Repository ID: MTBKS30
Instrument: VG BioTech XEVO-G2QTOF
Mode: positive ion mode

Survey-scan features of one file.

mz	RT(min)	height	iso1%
279.233	8.41	3.6e2	-
130.963	8.41	1.2e2	-
110.019	8.41	3.0e2	-
195.994	8.41	1.9e2	-
227.200	8.41	1.1e2	-
163.042	8.42	2.1e2	-
223.984	8.42	2.2e2	-
130.050	8.43	2.0e2	-
128.951	8.43	1.6e2	-
142.123	8.43	1.7e2	-
147.932	8.43	1.3e2	-
199.172	8.43	1.2e2	-
154.988	8.43	1.1e2	-
91.501	8.45	1.6e2	-
160.094	8.45	1.2e2	-
337.218	8.45	1.1e2	-
163.037	8.45	3.4e2	-
112.517	8.45	2.8e2	-
156.990	8.45	1.5e2	-
297.237	8.45	2.7e2	-
148.058	8.45	1.4e2	-
281.243	8.46	2.5e2	-
297.244	8.46	2.3e2	-
186.958	8.46	1.6e2	-
130.048	8.46	1.6e2	-
251.138	8.46	1.5e2	-
113.016	8.46	2.6e2	-
131.534	8.46	1.8e2	-
147.928	8.46	1.2e2	-
94.043	8.46	1.1e2	-
142.118	8.47	1.7e2	-
127.038	8.47	1.1e2	-
335.204	8.47	1.7e2	-
158.988	8.47	1.2e2	-
190.959	8.47	1.4e2	-
223.990	8.48	1.6e2	-
151.034	8.48	1.5e2	-
449.108	8.48	1.7e2	-
186.980	8.49	2.8e2	-
131.532	8.49	1.9e2	-
149.929	8.49	1.8e2	-
295.223	8.49	1.8e2	-
110.020	8.50	2.6e2	-
153.130	8.50	1.7e2	-
195.992	8.50	1.1e2	-
163.038	8.50	3.1e2	-
181.122	8.50	1.2e2	-
171.151	8.50	1.8e2	-
195.177	8.50	1.3e2	-
279.228	8.51	3.4e2	-
182.961	8.51	1.7e2	-
213.145	8.51	1.5e2	-
355.108	8.51	1.1e2	-
102.034	8.51	1.4e2	-
130.046	8.51	1.1e2	-
139.987	8.52	3.9e2	-
142.122	8.52	1.8e2	-
251.138	8.52	1.6e2	-
91.504	8.52	1.8e2	-
148.061	8.52	1.5e2	-
158.957	8.52	2.6e2	-
141.984	8.53	2.0e2	-
156.992	8.53	1.2e2	-
186.982	8.54	1.9e2	-
227.198	8.54	1.5e2	-
130.050	8.54	2.1e2	-
147.932	8.54	1.9e2	-
130.967	8.54	1.1e2	-
279.232	8.54	3.7e2	-
110.023	8.54	1.3e2	-
280.233	8.54	1.3e2	-
564.394	8.57	1.5e2	-
251.137	8.57	1.2e2	-
449.108	8.57	1.2e2	-
156.988	8.57	1.2e2	-
227.202	8.57	2.1e2	-
353.269	8.58	1.4e2	-
186.958	8.58	1.2e2	-
158.961	8.58	2.4e2	-
176.089	8.58	1.4e2	-
295.232	8.58	1.3e2	-
297.241	8.59	2.2e2	-
147.928	8.59	1.1e2	-
131.533	8.59	1.9e2	-
449.112	8.60	1.8e2	-
467.229	8.60	1.4e2	-
467.241	8.60	2.2e2	-
110.019	8.60	2.0e2	-
156.992	8.61	2.4e2	-
224.162	8.61	1.8e2	-
199.170	8.61	1.2e2	-
279.232	8.61	3.5e2	-
112.518	8.61	2.2e2	-
421.234	8.61	1.8e2	-
94.043	8.61	1.4e2	-
148.059	8.62	1.6e2	-
130.053	8.62	1.4e2	-
188.957	8.62	1.4e2	-
293.211	8.62	3.7e2	-
186.978	8.62	2.7e2	-
355.099	8.62	1.2e2	-
467.253	8.63	1.4e2	-
141.980	8.63	1.2e2	-
153.124	8.63	1.3e2	-
251.200	8.64	1.6e2	-
227.196	8.64	1.4e2	-
449.099	8.64	1.2e2	-
284.916	8.64	1.2e2	-
91.499	8.64	1.1e2	-
156.991	8.65	1.6e2	-
141.984	8.65	1.4e2	-
297.243	8.65	2.7e2	-
91.502	8.66	2.3e2	-
149.928	8.66	1.9e2	-
131.532	8.66	1.5e2	-
195.994	8.66	1.4e2	-
295.227	8.66	1.1e2	-
251.201	8.67	1.4e2	-
163.035	8.68	3.4e2	-
182.964	8.68	1.4e2	-
139.988	8.68	3.6e2	-
153.128	8.68	1.1e2	-
297.234	8.69	1.7e2	-
94.044	8.69	1.1e2	-
113.016	8.69	2.6e2	-
186.985	8.69	1.7e2	-
148.058	8.69	1.7e2	-
158.963	8.70	2.8e2	-
281.249	8.70	2.7e2	-
130.053	8.70	2.0e2	-
449.101	8.70	1.7e2	-
90.500	8.70	1.4e2	-
147.932	8.70	1.4e2	-
160.981	8.70	1.1e2	-
112.517	8.70	2.0e2	-
165.984	8.70	1.3e2	-
293.209	8.70	1.6e2	-
140.993	8.71	1.4e2	-
113.018	8.71	1.8e2	-
195.989	8.71	1.6e2	-
143.957	8.71	1.1e2	-
213.187	8.72	1.2e2	-
279.233	8.74	3.4e2	-
281.243	8.74	2.7e2	-
101.073	8.74	1.1e2	-
158.962	8.75	3.3e2	-
186.979	8.76	2.2e2	-
171.148	8.76	1.6e2	-
90.504	8.76	2.6e2	-
158.966	8.76	1.6e2	-
163.039	8.77	3.0e2	-
271.154	8.77	2.3e2	-
415.274	8.77	2.0e2	-
153.128	8.77	1.5e2	-
127.109	8.77	1.2e2	-
281.248	8.77	3.2e2	-
415.268	8.77	2.8e2	-
156.989	8.77	1.7e2	-
130.048	8.77	1.5e2	-
91.505	8.78	1.4e2	-
140.995	8.78	1.2e2	-
397.258	8.78	2.6e2	-
279.229	8.78	2.5e2	-
188.961	8.78	1.3e2	-
163.042	8.79	2.4e2	-
186.983	8.79	1.8e2	-
147.932	8.79	1.2e2	-
449.102	8.79	1.9e2	-
110.019	8.80	2.1e2	-
102.034	8.80	1.2e2	-
190.958	8.80	1.7e2	-
160.098	8.80	1.2e2	-
169.980	8.80	1.4e2	-
271.160	8.80	1.2e2	-
281.251	8.81	2.5e2	-
297.240	8.81	2.4e2	-
223.988	8.81	2.2e2	-
149.928	8.81	1.5e2	-
251.139	8.81	1.5e2	-
140.995	8.81	1.3e2	-
151.032	8.81	1.2e2	-
186.957	8.82	1.2e2	-
148.062	8.82	2.4e2	-
111.524	8.82	2.4e2	-
176.092	8.82	1.6e2	-
112.518	8.83	2.2e2	-
224.166	8.83	1.4e2	-
449.110	8.84	1.9e2	-
190.961	8.84	1.3e2	-
295.227	8.84	1.5e2	-
112.521	8.84	1.5e2	-
140.997	8.85	1.4e2	-
128.949	8.86	1.2e2	-
91.504	8.86	1.6e2	-
130.966	8.86	1.2e2	-
142.123	8.87	2.2e2	-
127.042	8.87	1.4e2	-
113.017	8.88	3.0e2	-
297.245	8.88	2.2e2	-
158.003	8.88	1.2e2	-
